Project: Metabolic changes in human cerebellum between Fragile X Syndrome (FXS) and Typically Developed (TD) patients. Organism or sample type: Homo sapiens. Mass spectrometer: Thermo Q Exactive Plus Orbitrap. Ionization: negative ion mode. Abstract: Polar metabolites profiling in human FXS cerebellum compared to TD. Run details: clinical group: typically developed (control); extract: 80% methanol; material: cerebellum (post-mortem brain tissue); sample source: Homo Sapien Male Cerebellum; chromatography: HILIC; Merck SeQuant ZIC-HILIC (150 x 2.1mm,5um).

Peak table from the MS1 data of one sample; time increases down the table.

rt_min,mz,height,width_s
5.15,183.967,2.7e4,11
5.16,271.070,7.5e4,13
5.18,89.029,1.2e5,6
5.18,281.126,6.6e4,17
5.18,236.960,5.3e4,13
5.18,290.923,5.0e4,19
5.18,220.101,4.9e4,16
5.18,210.957,3.2e4,11
5.18,191.019,2.9e4,9
5.18,366.972,2.7e4,19
5.18,621.050,2.6e4,9
5.18,277.922,2.5e4,9
5.20,170.996,9.5e4,43
5.20,208.951,8.0e4,14
5.20,296.100,6.6e4,11
5.20,189.057,6.4e4,10
5.20,198.026,6.0e4,13
5.20,504.141,6.0e4,15
5.20,458.085,4.5e4,9
5.20,259.987,4.1e4,10
5.20,110.975,3.9e4,88
5.20,235.983,3.9e4,15
5.20,256.846,3.6e4,7
5.20,310.030,3.5e4,10
5.20,100.039,2.6e4,17
5.20,219.013,2.5e4,11
5.23,172.986,1.4e5,20
5.23,315.034,9.5e4,17
5.23,96.968,4.5e4,32
5.23,188.045,4.2e4,10
5.23,196.903,4.2e4,23
5.23,220.147,3.1e4,14
5.23,262.819,2.7e4,11
5.23,410.162,2.7e4,36
5.25,171.946,1.7e5,14
5.25,186.045,1.5e5,9
5.25,118.926,1.4e5,98
5.25,131.035,7.9e4,10
5.25,331.008,6.0e4,17
5.25,151.039,4.2e4,6
5.25,322.046,3.7e4,9
5.25,72.992,3.5e4,11
5.27,303.029,1.0e5,18
5.27,201.906,1.0e5,35
5.27,221.012,9.2e4,7
5.27,324.041,2.5e4,6
5.28,244.130,2.2e5,27
5.30,453.141,5.4e4,8
5.30,344.056,5.4e4,17
5.30,162.022,4.7e4,13
5.30,132.922,4.5e4,13
5.30,197.005,4.3e4,9
5.30,234.987,3.5e4,3
5.30,603.784,3.1e4,4
5.30,212.979,2.6e4,6
5.30,611.162,2.5e4,7
5.30,225.186,2.5e4,4
5.32,130.090,2.3e5,9
5.32,145.051,2.1e5,10
5.32,146.045,1.8e5,9
5.32,240.871,1.6e5,150
5.32,238.870,1.2e5,152
5.32,186.022,1.2e5,12
5.32,103.014,1.2e5,9
5.32,130.093,1.2e5,13
5.32,206.013,7.2e4,14
5.32,122.035,6.7e4,4
5.32,288.108,5.1e4,7
5.32,162.066,4.7e4,4
5.32,238.128,4.7e4,9
5.32,247.998,4.6e4,10
5.32,72.008,4.1e4,6
5.32,324.075,3.2e4,9
5.34,89.028,1.8e5,10
5.34,135.894,1.6e5,12
5.34,101.933,6.6e4,9
5.34,288.930,6.0e4,14
5.34,269.024,4.2e4,17
5.34,116.920,3.3e4,12
5.34,272.884,2.6e4,17
5.35,226.083,8.9e4,13
5.35,283.164,4.1e4,7
5.37,317.102,2.2e5,9
5.37,89.028,2.1e5,13
5.37,230.012,2.1e5,10
5.37,248.008,1.8e5,11
5.37,204.017,1.7e5,14
5.37,89.033,1.1e5,9
5.37,172.061,1.1e5,13
5.37,131.083,7.8e4,12
5.37,239.871,7.7e4,33
5.37,132.899,6.8e4,30
5.37,250.003,5.7e4,12
5.37,294.180,3.0e4,4
5.37,245.134,2.8e4,27
5.37,231.013,2.5e4,4
5.39,215.065,8.5e4,10
5.39,161.893,7.4e4,152
5.39,137.891,4.1e4,12
5.39,138.909,2.6e4,22
